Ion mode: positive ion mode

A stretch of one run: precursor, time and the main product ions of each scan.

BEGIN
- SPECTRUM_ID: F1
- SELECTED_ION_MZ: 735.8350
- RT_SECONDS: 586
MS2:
137.1028,9 | 173.0791,28 | 175.1279,9 | 198.1181,8 | 255.2152,10 | 317.7209,8
401.2849,8 | 460.6512,8 | 512.8060,9 | 614.5776,10 | 696.4927,13 | 733.5095,45
734.0171,55 | 735.8351,100
END

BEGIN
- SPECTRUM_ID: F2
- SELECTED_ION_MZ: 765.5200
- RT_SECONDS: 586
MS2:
83.0859,21 | 173.0813,18 | 186.1150,22 | 220.1604,21 | 258.1685,19 | 334.2034,18
340.2302,19 | 397.3055,34 | 444.8004,22 | 670.9609,21 | 701.1482,20 | 762.8839,20
763.4954,23 | 765.5179,100
END

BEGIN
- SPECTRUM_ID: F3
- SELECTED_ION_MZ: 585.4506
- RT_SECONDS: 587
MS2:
177.1206,3 | 190.9012,4 | 217.1087,2 | 235.1405,2 | 243.1360,3 | 301.2095,3
311.2985,2 | 347.0360,3 | 364.1754,2 | 382.1204,4 | 529.3926,5 | 583.1845,3
583.4642,4 | 585.4468,100
END

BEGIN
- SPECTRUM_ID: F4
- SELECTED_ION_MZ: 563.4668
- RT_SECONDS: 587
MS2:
209.1164,90 | 210.1204,28 | 237.1114,47 | 281.3031,81 | 282.2810,100 | 283.2886,36
293.1718,62 | 307.2868,28 | 309.2170,28 | 508.4153,29 | 561.2562,36 | 561.3602,37
561.4052,72 | 563.4715,83
END

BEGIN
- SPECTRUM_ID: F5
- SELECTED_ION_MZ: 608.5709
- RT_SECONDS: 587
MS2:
203.0508,14 | 263.0546,11 | 282.2781,100 | 283.2852,28 | 325.3183,10 | 352.3328,26
464.9729,11 | 580.5806,40 | 581.5910,13 | 590.5591,23 | 591.5627,14 | 605.3879,12
605.4200,13 | 605.5145,13
END

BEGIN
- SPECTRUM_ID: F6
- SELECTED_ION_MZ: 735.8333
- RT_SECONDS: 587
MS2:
101.0777,6 | 101.0965,10 | 220.0971,7 | 260.1882,10 | 364.2459,7 | 367.2837,8
492.3393,6 | 511.6943,7 | 693.2656,6 | 732.4758,6 | 733.4536,9 | 733.5079,19
734.0117,18 | 735.8337,100
END

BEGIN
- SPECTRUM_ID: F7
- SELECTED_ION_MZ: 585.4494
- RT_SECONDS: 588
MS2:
173.1168,2 | 210.0872,3 | 248.8524,3 | 273.8682,3 | 295.1109,3 | 305.1685,2
327.2189,2 | 336.0039,3 | 390.3049,3 | 417.9977,3 | 465.1263,2 | 582.4641,3
583.5192,3 | 585.4485,100
END

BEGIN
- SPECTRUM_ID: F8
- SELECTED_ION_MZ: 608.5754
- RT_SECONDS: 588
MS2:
181.0490,11 | 281.2879,19 | 282.2784,100 | 352.3280,16 | 580.5540,13 | 580.5888,22
581.5770,12 | 590.5577,12 | 591.5646,15 | 605.1461,17 | 605.4124,43 | 606.4298,11
606.9445,11 | 608.5734,46
END

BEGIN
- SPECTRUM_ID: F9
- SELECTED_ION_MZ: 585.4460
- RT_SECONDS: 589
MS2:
75.9199,5 | 107.9668,5 | 160.9715,6 | 190.9042,6 | 415.1146,5 | 471.3571,4
497.2108,5 | 529.3930,6 | 544.0007,6 | 582.3794,6 | 583.2334,4 | 583.3516,5
583.4679,8 | 585.4427,100
END

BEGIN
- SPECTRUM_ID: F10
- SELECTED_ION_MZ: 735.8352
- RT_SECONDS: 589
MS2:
173.0816,20 | 217.1073,12 | 300.2096,9 | 306.2107,9 | 339.2531,11 | 351.7369,10
370.2234,8 | 525.3603,10 | 585.4491,11 | 697.4529,11 | 733.0104,13 | 733.5135,15
734.0059,21 | 735.8352,100
END

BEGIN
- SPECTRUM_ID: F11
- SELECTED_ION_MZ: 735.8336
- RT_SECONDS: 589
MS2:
173.0793,10 | 177.1184,5 | 360.2356,5 | 367.2884,6 | 454.2932,5 | 503.3201,6
511.3488,5 | 560.3943,5 | 623.9355,5 | 733.3516,7 | 733.5019,20 | 733.5941,7
734.0026,7 | 735.8303,100
END

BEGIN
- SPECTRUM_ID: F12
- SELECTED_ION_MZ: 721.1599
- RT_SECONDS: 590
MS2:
87.0489,14 | 108.0864,14 | 117.0887,26 | 130.0997,15 | 175.1322,16 | 209.0956,14
390.3129,13 | 408.3615,13 | 496.3280,13 | 649.3414,14 | 718.5042,14 | 718.6517,17
719.5537,16 | 721.1591,100
END

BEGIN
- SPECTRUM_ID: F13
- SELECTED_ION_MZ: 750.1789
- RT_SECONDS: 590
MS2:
199.8454,47 | 313.3030,46 | 345.7146,50 | 516.3445,49 | 657.7072,53 | 720.8109,43
721.1376,50 | 725.5247,50 | 742.0432,46 | 742.8432,46 | 746.5789,100 | 746.6964,64
747.2808,55 | 748.6203,47
END

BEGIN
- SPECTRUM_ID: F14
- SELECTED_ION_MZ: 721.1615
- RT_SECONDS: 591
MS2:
81.0355,14 | 101.0939,17 | 137.1098,13 | 179.0677,13 | 339.8907,22 | 401.2649,13
548.8771,16 | 717.5598,15 | 717.8167,13 | 718.6337,26 | 719.0219,19 | 719.4572,16
719.5216,14 | 721.1577,100
END

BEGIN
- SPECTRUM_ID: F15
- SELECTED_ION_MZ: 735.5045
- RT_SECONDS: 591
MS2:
166.1310,10 | 175.1344,8 | 215.1453,8 | 383.2050,8 | 385.1786,8 | 496.3428,8
499.6973,14 | 694.3702,8 | 731.6598,9 | 732.9771,9 | 733.1906,12 | 733.4985,22
733.5524,11 | 735.4950,100
END

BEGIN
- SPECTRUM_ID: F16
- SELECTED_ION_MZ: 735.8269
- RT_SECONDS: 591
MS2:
175.1339,8 | 231.1675,6 | 306.2092,7 | 329.2003,8 | 393.1927,6 | 402.2471,6
569.8669,6 | 597.8917,6 | 732.5315,7 | 733.4131,8 | 733.5840,9 | 734.0165,8
734.2267,8 | 735.8361,100
END

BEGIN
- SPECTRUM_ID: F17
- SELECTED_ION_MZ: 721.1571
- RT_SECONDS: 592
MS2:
176.9157,8 | 206.1345,6 | 231.1357,6 | 291.2090,6 | 379.2443,8 | 386.1207,6
564.3728,7 | 703.1519,7 | 718.4971,9 | 718.7024,9 | 718.9635,6 | 719.4592,9
719.5004,20 | 721.1591,100
END

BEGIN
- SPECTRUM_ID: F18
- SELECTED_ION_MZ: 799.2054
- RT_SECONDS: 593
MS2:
115.0692,18 | 185.9790,17 | 233.1863,15 | 311.2918,20 | 368.3456,17 | 455.2888,17
583.2805,19 | 631.5616,18 | 716.1064,18 | 794.4350,16 | 794.8666,23 | 797.5461,20
797.6168,36 | 799.2085,100
END

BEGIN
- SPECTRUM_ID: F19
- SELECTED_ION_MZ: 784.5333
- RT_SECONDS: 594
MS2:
99.0836,14 | 137.1096,8 | 215.1619,9 | 287.1846,8 | 287.8538,8 | 391.2728,8
445.3147,9 | 528.6569,8 | 614.4912,9 | 780.9916,10 | 781.5356,8 | 781.6295,8
782.5371,13 | 784.5328,100
END

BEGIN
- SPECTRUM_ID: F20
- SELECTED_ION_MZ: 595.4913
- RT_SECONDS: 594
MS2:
184.0975,9 | 226.9508,9 | 284.1470,12 | 309.2913,12 | 310.3042,11 | 322.9434,10
325.2781,9 | 429.9987,10 | 593.2900,8 | 593.3796,12 | 593.4107,11 | 593.4885,12
593.9442,10 | 595.4905,100
END

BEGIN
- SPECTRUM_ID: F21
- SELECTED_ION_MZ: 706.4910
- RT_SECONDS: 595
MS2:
145.1251,7 | 204.1517,7 | 233.1778,10 | 253.1723,7 | 431.2784,8 | 452.2904,8
506.3435,8 | 607.3986,8 | 676.0947,7 | 702.5223,10 | 703.5505,10 | 704.5132,11
704.6632,10 | 706.4815,100
END

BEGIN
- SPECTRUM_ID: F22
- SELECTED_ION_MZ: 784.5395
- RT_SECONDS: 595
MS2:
248.8563,7 | 311.2923,8 | 380.2231,7 | 390.3123,8 | 467.3618,7 | 489.3094,8
529.3729,7 | 613.4749,8 | 678.4565,8 | 721.4886,9 | 782.3947,8 | 782.5597,8
782.8929,8 | 784.5343,100
END

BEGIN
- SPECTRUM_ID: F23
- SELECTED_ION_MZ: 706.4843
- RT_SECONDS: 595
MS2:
108.0887,18 | 215.1419,9 | 235.1214,6 | 389.2430,9 | 418.3578,8 | 586.5015,6
637.5096,7 | 679.4627,9 | 702.5374,13 | 702.9852,8 | 703.5424,9 | 703.6339,7
704.4858,23 | 706.4827,100
END

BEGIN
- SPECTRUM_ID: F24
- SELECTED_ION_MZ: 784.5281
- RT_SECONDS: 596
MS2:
177.0906,39 | 311.2955,100 | 321.7091,55 | 394.3453,41 | 433.2436,37 | 467.3139,77
553.3723,45 | 613.4962,41 | 751.3964,40 | 781.5107,45 | 781.6093,100 | 782.4775,39
782.5713,66 | 782.9019,37
END

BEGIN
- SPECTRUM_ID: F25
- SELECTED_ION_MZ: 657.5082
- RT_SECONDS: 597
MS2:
80.9506,8 | 81.0701,5 | 123.0385,8 | 135.0016,5 | 162.0179,5 | 221.1166,5
244.9647,8 | 373.2321,6 | 495.2759,6 | 654.0854,5 | 654.4789,6 | 654.5336,8
655.5555,10 | 657.5078,100
END

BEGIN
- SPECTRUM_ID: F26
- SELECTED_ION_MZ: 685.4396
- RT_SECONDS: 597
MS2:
97.0599,4 | 166.1313,5 | 174.9882,4 | 184.9001,4 | 253.1395,4 | 283.1533,5
519.2674,4 | 624.1104,7 | 641.9223,6 | 681.7995,5 | 682.5519,4 | 683.3622,5
683.5231,27 | 685.4367,100
END

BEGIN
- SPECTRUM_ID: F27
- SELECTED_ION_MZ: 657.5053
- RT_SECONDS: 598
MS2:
195.8024,9 | 292.2137,8 | 300.1114,9 | 317.1728,9 | 359.9902,9 | 370.3365,10
371.2200,8 | 607.9269,8 | 653.4891,14 | 654.4740,23 | 655.4825,9 | 655.5295,14
655.5826,13 | 657.5116,100
END

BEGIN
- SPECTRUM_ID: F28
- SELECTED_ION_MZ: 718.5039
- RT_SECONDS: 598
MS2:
137.1065,21 | 149.1163,26 | 152.1044,20 | 247.8365,25 | 311.2973,22 | 547.8540,23
625.9290,25 | 715.5129,22 | 715.5576,40 | 715.7574,22 | 715.8197,22 | 716.5150,30
716.6392,32 | 718.5062,100
END

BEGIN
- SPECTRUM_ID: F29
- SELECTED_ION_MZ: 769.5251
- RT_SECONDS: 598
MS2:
109.0754,9 | 162.1197,9 | 185.1149,12 | 198.1368,10 | 325.8882,13 | 399.1870,10
454.3030,9 | 511.8556,11 | 741.0129,14 | 765.7397,16 | 767.5229,12 | 767.5966,20
767.8857,15 | 769.5182,100
END

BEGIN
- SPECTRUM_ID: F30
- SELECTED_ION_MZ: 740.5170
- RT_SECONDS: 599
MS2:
117.0921,9 | 217.1081,12 | 233.1549,11 | 314.2026,10 | 603.5579,9 | 687.1567,11
687.4378,10 | 690.3477,12 | 736.8340,17 | 737.0548,9 | 737.1758,9 | 737.4594,9
737.5215,12 | 740.5191,100
END

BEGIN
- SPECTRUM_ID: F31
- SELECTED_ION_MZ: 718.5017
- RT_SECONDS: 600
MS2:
282.1853,17 | 307.1037,17 | 311.2899,16 | 311.3114,16 | 406.0676,17 | 439.2081,33
440.2010,16 | 495.2639,29 | 607.3940,27 | 715.5512,21 | 715.6069,35 | 715.8168,24
716.5609,16 | 718.5041,100
END

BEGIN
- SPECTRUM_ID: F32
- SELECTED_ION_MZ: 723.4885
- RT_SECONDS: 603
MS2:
383.1461,4 | 439.2033,7 | 495.2691,7 | 551.3297,6 | 607.3948,6 | 663.4483,11
664.4602,6 | 685.4350,100 | 686.4391,39 | 687.4464,5 | 720.8152,7 | 721.1561,7
721.4955,11 | 721.8324,3
END

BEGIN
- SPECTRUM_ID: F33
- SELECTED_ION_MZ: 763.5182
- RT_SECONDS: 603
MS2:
98.0724,5 | 101.0714,100 | 102.0769,7 | 161.1192,5 | 253.8508,6 | 291.2138,8
347.2610,6 | 365.9267,7 | 544.0086,6 | 706.1462,6 | 706.4788,10 | 733.7270,7
761.4529,7 | 761.5521,8
END

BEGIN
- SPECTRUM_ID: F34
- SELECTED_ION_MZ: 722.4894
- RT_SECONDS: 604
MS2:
383.1425,7 | 439.2013,8 | 440.2033,3 | 495.2715,8 | 551.3284,7 | 552.3370,4
607.3934,7 | 663.4542,18 | 664.4498,6 | 685.4373,100 | 686.4367,29 | 719.0079,5
719.5139,6 | 720.8279,16
END

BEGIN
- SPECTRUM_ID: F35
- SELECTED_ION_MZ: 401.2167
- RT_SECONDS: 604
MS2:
115.9634,5 | 135.9721,5 | 203.0526,3 | 245.0256,3 | 352.6779,24 | 353.1841,8
353.6790,7 | 354.1779,5 | 361.6964,4 | 377.9962,3 | 389.7086,3 | 390.6997,3
399.2141,3 | 399.3076,100
END

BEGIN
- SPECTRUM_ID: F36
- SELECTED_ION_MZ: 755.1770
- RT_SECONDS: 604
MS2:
223.8026,6 | 281.1855,7 | 286.8542,9 | 318.2251,7 | 354.8992,7 | 456.3390,7
685.4455,10 | 686.4347,8 | 719.6614,7 | 751.5030,8 | 751.8145,7 | 752.5225,9
753.5157,19 | 755.1838,100
END

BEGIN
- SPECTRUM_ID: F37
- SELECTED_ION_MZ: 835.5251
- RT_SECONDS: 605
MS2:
171.1326,2 | 173.0784,100 | 174.0800,3 | 175.1321,3 | 176.1222,3 | 521.4033,2
815.0620,2 | 832.0880,2 | 832.2432,3 | 832.8235,2 | 832.8972,12 | 833.2269,17
833.5685,7 | 833.8962,3
END

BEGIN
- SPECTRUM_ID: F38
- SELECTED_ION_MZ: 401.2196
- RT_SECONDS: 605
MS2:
148.9814,2 | 184.8887,3 | 230.9897,4 | 262.0416,2 | 263.0617,2 | 271.0953,3
278.0843,4 | 285.9532,4 | 341.2616,3 | 352.6817,15 | 353.1812,3 | 360.1950,3
399.1964,3 | 399.3094,100
END

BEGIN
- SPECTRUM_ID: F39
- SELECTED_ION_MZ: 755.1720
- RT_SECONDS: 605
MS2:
262.8385,12 | 467.3144,11 | 511.0362,14 | 672.9419,10 | 674.9610,11 | 685.4266,16
685.4708,13 | 686.4771,24 | 749.0042,14 | 752.5261,16 | 753.3222,12 | 753.5059,13
753.6404,13 | 755.1804,100
END

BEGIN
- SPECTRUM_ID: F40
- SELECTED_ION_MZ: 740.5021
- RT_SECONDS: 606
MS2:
197.0785,6 | 234.1796,6 | 253.1125,6 | 281.1780,8 | 306.2131,6 | 463.9422,6
604.5447,7 | 685.4430,7 | 686.4476,6 | 733.1898,7 | 738.1955,6 | 738.4788,12
738.5810,15 | 740.5085,100
END

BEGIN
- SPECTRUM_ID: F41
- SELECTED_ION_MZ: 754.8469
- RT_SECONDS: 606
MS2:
115.0774,21 | 168.9718,11 | 329.2036,11 | 469.9985,13 | 627.9199,10 | 685.4355,19
686.4610,14 | 687.4640,27 | 735.2962,15 | 747.5698,10 | 751.5476,14 | 751.9907,16
753.2035,18 | 754.8521,100
END

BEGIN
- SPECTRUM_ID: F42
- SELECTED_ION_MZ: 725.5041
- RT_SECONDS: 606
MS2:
327.0823,3 | 383.1377,2 | 439.2043,5 | 495.2719,5 | 551.3321,5 | 607.3912,5
608.3980,3 | 663.4562,5 | 665.4668,4 | 685.4388,100 | 686.4385,43 | 687.4415,11
706.4802,2 | 721.8281,3
END

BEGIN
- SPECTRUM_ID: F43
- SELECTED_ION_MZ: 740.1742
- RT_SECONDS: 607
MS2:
281.8483,8 | 291.2115,7 | 380.2486,8 | 506.6755,11 | 632.9338,8 | 652.4909,9
677.5089,7 | 719.1597,8 | 729.3183,7 | 737.4915,19 | 737.5939,17 | 738.4581,8
738.5291,23 | 740.1687,100
END

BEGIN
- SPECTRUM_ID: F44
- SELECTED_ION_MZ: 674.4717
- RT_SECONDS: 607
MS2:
80.9471,9 | 217.1064,10 | 282.2715,13 | 293.0894,8 | 417.3118,10 | 435.3632,9
535.2302,9 | 567.4523,9 | 571.3806,11 | 603.5402,12 | 671.5310,16 | 672.0034,20
672.5297,12 | 674.4766,100
END

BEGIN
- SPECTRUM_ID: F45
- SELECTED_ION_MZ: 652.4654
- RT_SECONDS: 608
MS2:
238.9133,7 | 264.2703,7 | 321.1847,7 | 486.9716,9 | 496.2887,9 | 592.3154,8
649.3251,7 | 649.4099,14 | 649.4600,11 | 650.4577,20 | 650.5483,8 | 650.6179,8
650.9135,10 | 652.4610,100
END

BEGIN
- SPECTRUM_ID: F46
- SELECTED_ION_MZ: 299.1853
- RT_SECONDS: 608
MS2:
111.0433,6 | 112.9963,5 | 143.9680,5 | 147.9681,5 | 185.8908,5 | 188.9881,7
220.1426,7 | 262.1419,4 | 283.1780,6 | 296.0037,8 | 297.2415,7 | 299.1845,100
END

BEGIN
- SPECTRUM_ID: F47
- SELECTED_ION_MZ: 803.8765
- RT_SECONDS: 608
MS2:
158.1174,18 | 190.0700,22 | 419.3295,18 | 447.2703,17 | 534.7519,17 | 706.4816,21
759.9676,18 | 765.0073,18 | 769.5275,18 | 799.6315,45 | 799.8977,21 | 800.6414,58
801.6313,34 | 803.8815,100
END

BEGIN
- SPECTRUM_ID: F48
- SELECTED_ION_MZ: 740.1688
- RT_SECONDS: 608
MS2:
235.0842,7 | 278.9990,6 | 311.2273,6 | 317.2179,6 | 368.2473,6 | 632.0746,7
693.1055,6 | 706.4615,6 | 719.7514,9 | 736.9891,6 | 737.5010,19 | 738.2609,6
738.5459,13 | 740.1716,100
END

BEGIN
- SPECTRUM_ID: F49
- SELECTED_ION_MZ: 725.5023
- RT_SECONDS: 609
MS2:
146.9983,4 | 349.2175,5 | 438.7843,5 | 439.1972,4 | 495.8324,4 | 551.3392,5
592.9839,5 | 642.1943,5 | 664.4620,5 | 685.4354,100 | 686.4377,49 | 687.4344,5
706.4723,7 | 725.4952,47
END

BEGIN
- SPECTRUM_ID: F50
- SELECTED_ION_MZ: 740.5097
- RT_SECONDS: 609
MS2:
81.0322,5 | 409.7366,5 | 553.0012,5 | 596.3975,5 | 604.5566,6 | 605.4902,5
652.9788,6 | 736.9723,8 | 737.2327,5 | 737.4991,7 | 737.5820,7 | 738.5194,14
738.5894,7 | 740.5135,100
END

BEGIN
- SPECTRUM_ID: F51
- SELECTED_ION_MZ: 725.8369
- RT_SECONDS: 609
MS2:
165.0859,8 | 312.2563,9 | 391.2874,10 | 607.3778,8 | 664.4521,10 | 665.5346,8
685.4395,100 | 686.4415,64 | 687.4439,15 | 722.5093,11 | 723.5098,10 | 723.7143,8
724.0909,8 | 725.8284,72
END

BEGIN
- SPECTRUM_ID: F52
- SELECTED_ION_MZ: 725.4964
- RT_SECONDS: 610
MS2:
495.8278,8 | 663.4456,11 | 685.4370,100 | 686.4384,36 | 706.1509,12 | 707.0626,9
710.9572,9 | 721.5059,8 | 721.6001,8 | 722.1773,10 | 722.2341,9 | 723.3088,12
723.8323,14 | 725.4908,91
END

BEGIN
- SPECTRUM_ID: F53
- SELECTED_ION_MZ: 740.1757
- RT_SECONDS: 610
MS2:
113.0548,11 | 244.1654,11 | 302.1971,11 | 365.7625,11 | 391.3049,12 | 466.6604,17
553.3428,15 | 605.3872,11 | 680.4715,14 | 729.3389,11 | 736.5103,11 | 737.4733,24
737.6385,11 | 740.1747,100
END

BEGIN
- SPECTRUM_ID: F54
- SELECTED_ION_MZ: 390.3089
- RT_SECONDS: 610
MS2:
115.9613,5 | 132.9850,7 | 176.1092,6 | 203.0452,7 | 241.0551,6 | 247.9458,5
267.1445,6 | 301.0941,6 | 305.1651,6 | 323.1425,10 | 325.2575,5 | 373.1862,7
388.2397,4 | 390.3074,100
END

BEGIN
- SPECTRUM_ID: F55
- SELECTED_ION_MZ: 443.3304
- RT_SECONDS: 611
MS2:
134.9912,3 | 161.0268,4 | 214.9659,3 | 245.1035,3 | 262.8894,3 | 272.9639,3
293.0528,3 | 352.6637,4 | 373.1965,3 | 374.9501,3 | 395.3192,3 | 441.2982,6
441.3612,3 | 443.3331,100
END

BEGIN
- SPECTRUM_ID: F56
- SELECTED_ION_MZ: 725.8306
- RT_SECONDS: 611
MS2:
247.8291,7 | 304.8881,7 | 554.3719,7 | 668.2333,7 | 685.4370,89 | 686.4355,39
706.4884,9 | 720.9511,9 | 721.5132,10 | 723.4688,8 | 723.5756,24 | 723.8488,8
724.1626,9 | 725.8290,100
END

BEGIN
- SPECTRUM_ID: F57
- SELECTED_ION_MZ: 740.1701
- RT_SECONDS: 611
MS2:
165.0172,7 | 224.1408,7 | 247.0508,7 | 501.1325,8 | 563.3704,6 | 597.0771,6
612.9096,6 | 689.4783,8 | 714.0016,9 | 737.4835,6 | 737.5194,7 | 737.8253,6
738.5205,10 | 740.1688,100
END

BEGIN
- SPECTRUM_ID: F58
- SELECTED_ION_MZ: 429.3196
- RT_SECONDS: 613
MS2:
90.9772,5 | 136.0894,5 | 137.1322,6 | 157.0610,6 | 191.8981,5 | 203.0523,6
217.0982,7 | 217.1937,6 | 291.1591,6 | 325.1716,5 | 364.9778,5 | 427.1998,5
427.3064,25 | 429.3185,100
END

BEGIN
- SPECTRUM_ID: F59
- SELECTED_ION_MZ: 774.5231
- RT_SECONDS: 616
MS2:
247.8301,11 | 278.1584,13 | 374.9307,13 | 409.2656,17 | 718.6514,13 | 725.4751,11
728.4851,12 | 770.6159,44 | 770.8556,13 | 771.5585,11 | 771.6185,26 | 772.5397,32
772.8793,27 | 774.5233,100
END

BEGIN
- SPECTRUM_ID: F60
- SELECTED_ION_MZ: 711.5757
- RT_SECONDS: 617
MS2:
186.1255,10 | 201.9846,8 | 314.2878,9 | 389.2552,15 | 396.3707,9 | 467.3827,10
540.9805,9 | 690.7830,8 | 707.4905,14 | 709.0422,14 | 709.4074,11 | 709.4946,16
709.9352,15 | 711.5763,100
END

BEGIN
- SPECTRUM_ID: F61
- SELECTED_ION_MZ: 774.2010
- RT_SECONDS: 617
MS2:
191.1227,18 | 267.1790,14 | 344.8997,14 | 468.3431,15 | 482.3160,13 | 599.9589,16
729.4946,22 | 737.4919,19 | 755.2031,14 | 770.5374,38 | 770.6245,100 | 771.6176,36
772.0286,13 | 772.5526,16
END

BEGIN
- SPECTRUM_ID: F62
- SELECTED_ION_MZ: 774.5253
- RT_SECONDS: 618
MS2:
166.1261,11 | 193.0476,11 | 205.9881,10 | 347.1903,11 | 458.2868,9 | 487.3305,10
498.3072,9 | 517.3444,10 | 563.3926,8 | 593.3765,8 | 726.1628,9 | 770.6353,22
771.6194,15 | 774.5287,100
END

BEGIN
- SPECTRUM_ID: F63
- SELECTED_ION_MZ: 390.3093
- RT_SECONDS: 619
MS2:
278.1489,4 | 287.0723,5 | 304.1400,4 | 388.2460,4 | 390.3094,100
END

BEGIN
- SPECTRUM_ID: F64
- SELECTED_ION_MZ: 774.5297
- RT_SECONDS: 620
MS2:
132.9906,16 | 306.1992,17 | 335.2282,17 | 371.8832,19 | 380.2579,28 | 445.2545,18
477.3028,17 | 605.4161,17 | 770.6284,72 | 771.5654,20 | 771.6126,42 | 772.6347,20
772.8820,23 | 774.5248,100
END

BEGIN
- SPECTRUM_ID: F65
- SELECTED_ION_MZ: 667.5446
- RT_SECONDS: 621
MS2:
87.0449,5 | 177.0114,8 | 207.0645,6 | 276.9918,5 | 299.1645,5 | 308.2058,5
351.2244,7 | 560.5108,7 | 601.1501,6 | 664.4142,6 | 664.4575,11 | 665.0363,6
665.4400,16 | 667.5483,100
END

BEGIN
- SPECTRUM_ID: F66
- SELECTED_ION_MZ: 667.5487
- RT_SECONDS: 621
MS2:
151.0115,4 | 173.0775,4 | 191.0290,4 | 305.0320,4 | 336.9680,4 | 343.0001,4
384.2936,4 | 395.2044,4 | 466.1299,5 | 525.3397,4 | 663.5468,4 | 664.4622,8
665.4689,7 | 667.5492,100
END

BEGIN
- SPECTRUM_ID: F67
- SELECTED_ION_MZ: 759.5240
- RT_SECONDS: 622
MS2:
197.1135,14 | 217.0847,14 | 267.0744,15 | 283.2555,13 | 325.2194,17 | 342.1177,15
430.9210,14 | 589.4731,15 | 590.4871,23 | 651.0331,13 | 755.7404,16 | 757.4232,20
757.6112,43 | 759.5186,100
END

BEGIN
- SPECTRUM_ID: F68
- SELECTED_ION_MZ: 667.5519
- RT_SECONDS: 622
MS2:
343.1931,4 | 444.2027,5 | 473.8169,5 | 611.1367,6 | 639.3296,4 | 647.6216,4
664.3732,5 | 664.4812,6 | 665.3480,5 | 665.4330,6 | 665.4796,7 | 665.5294,5
665.9270,5 | 667.5508,100
END

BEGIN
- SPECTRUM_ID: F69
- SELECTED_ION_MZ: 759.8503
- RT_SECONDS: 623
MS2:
101.0706,20 | 170.9829,11 | 266.2198,11 | 364.2542,15 | 394.3000,13 | 410.2622,11
479.0173,11 | 589.4793,13 | 668.9627,12 | 756.3389,13 | 756.5123,13 | 757.1950,12
757.6140,25 | 759.8547,100
END

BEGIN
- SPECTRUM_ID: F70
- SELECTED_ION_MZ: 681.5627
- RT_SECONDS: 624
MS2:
129.9871,6 | 137.0555,7 | 211.1173,8 | 226.9461,6 | 282.2790,6 | 349.2016,6
367.1914,6 | 409.7599,7 | 439.2340,6 | 677.2602,7 | 678.4484,8 | 679.4376,9
679.9921,7 | 681.5621,100
END

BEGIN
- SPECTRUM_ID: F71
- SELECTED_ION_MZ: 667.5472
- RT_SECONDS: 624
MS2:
173.1190,7 | 180.0696,7 | 223.0921,8 | 307.1553,8 | 323.1525,6 | 335.2215,13
354.3853,7 | 360.1536,7 | 372.2440,8 | 390.2961,7 | 415.4027,8 | 603.6692,8
664.4625,21 | 667.5480,100
END

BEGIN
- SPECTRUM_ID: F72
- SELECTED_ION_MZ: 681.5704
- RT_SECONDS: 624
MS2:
173.0790,9 | 242.9209,10 | 281.1336,8 | 300.2808,9 | 313.1649,10 | 369.1472,9
495.0847,11 | 511.1336,8 | 552.9588,8 | 563.3807,10 | 663.7211,9 | 676.5856,8
678.6462,10 | 681.5665,100
END

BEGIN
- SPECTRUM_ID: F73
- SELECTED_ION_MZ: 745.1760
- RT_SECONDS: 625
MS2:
129.9876,11 | 197.1125,12 | 297.0631,10 | 340.1950,11 | 547.8900,11 | 667.9518,12
703.0060,14 | 706.0779,11 | 726.1718,21 | 742.5768,13 | 742.8521,12 | 743.3685,12
743.4878,11 | 745.1768,100
END

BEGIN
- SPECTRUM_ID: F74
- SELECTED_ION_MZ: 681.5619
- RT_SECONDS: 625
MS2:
168.1525,5 | 175.1401,7 | 230.1377,5 | 463.9541,5 | 603.0358,5 | 617.5195,5
658.9801,6 | 659.0301,5 | 662.6108,6 | 678.1092,5 | 678.4883,5 | 679.4846,6
679.5558,8 | 681.5646,100
END

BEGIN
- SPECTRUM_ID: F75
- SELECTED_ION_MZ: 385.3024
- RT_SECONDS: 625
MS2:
101.0618,51 | 135.0034,49 | 137.0581,56 | 143.0151,53 | 179.0613,56 | 228.1489,58
252.9862,51 | 323.1455,77 | 339.0876,70 | 339.3457,63 | 371.7754,86 | 383.2034,100
383.2920,60 | 383.3220,56
END

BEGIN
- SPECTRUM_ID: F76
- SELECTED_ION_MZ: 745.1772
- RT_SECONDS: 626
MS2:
81.0333,10 | 117.0903,13 | 157.0951,15 | 237.1607,9 | 259.8505,9 | 351.2234,9
353.8986,9 | 363.9324,13 | 648.9538,10 | 720.1682,9 | 735.1222,9 | 742.5052,16
742.5641,17 | 745.1704,100
END

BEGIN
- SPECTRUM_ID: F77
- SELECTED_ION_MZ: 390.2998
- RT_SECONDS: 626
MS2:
109.0997,100 | 123.0363,86 | 179.0393,86 | 200.9455,75 | 223.0959,75 | 239.0820,82
271.9296,57 | 331.1657,61 | 350.0303,57 | 366.9891,82 | 388.1608,61 | 388.2093,71
END

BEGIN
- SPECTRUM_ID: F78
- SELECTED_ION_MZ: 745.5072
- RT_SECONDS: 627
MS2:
87.0546,11 | 89.0596,10 | 166.1286,12 | 204.1514,10 | 214.1351,11 | 286.9026,12
292.1907,11 | 302.2023,10 | 326.8729,11 | 340.9626,17 | 395.2729,11 | 401.2311,10
549.3401,10 | 745.5096,100
END

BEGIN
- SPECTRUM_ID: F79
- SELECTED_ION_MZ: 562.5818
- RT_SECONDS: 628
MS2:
87.9771,3 | 123.0432,6 | 165.0322,2 | 257.1055,3 | 271.1362,4 | 281.2924,27
282.2792,7 | 282.3000,7 | 310.3073,3 | 326.3084,2 | 559.4562,7 | 559.5182,100
560.0845,2 | 560.5209,72
END

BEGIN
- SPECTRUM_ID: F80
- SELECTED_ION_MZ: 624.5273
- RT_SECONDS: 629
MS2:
247.9326,3 | 267.9416,3 | 287.9458,2 | 540.0042,8 | 558.0214,2 | 622.0298,100
622.9164,3 | 624.5264,15
END

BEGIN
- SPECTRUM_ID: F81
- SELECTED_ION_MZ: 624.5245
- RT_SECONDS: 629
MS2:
245.9400,4 | 246.9170,3 | 267.9433,2 | 455.9922,2 | 477.9900,4 | 540.0057,9
622.0297,100 | 624.5269,14
END

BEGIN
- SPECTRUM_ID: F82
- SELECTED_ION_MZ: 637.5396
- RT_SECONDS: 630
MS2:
217.1083,6 | 229.1649,7 | 237.1136,6 | 343.1995,6 | 407.2216,5 | 413.3818,6
438.8027,6 | 489.3509,5 | 511.3345,7 | 570.3756,6 | 634.4252,25 | 635.4280,15
635.5079,6 | 637.5407,100
END

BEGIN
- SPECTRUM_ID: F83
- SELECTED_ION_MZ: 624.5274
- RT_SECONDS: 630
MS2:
247.9328,3 | 289.9518,2 | 393.9712,2 | 455.9889,2 | 475.9918,6 | 477.9906,2
540.0078,9 | 558.0149,3 | 622.0302,100 | 624.5301,10
END
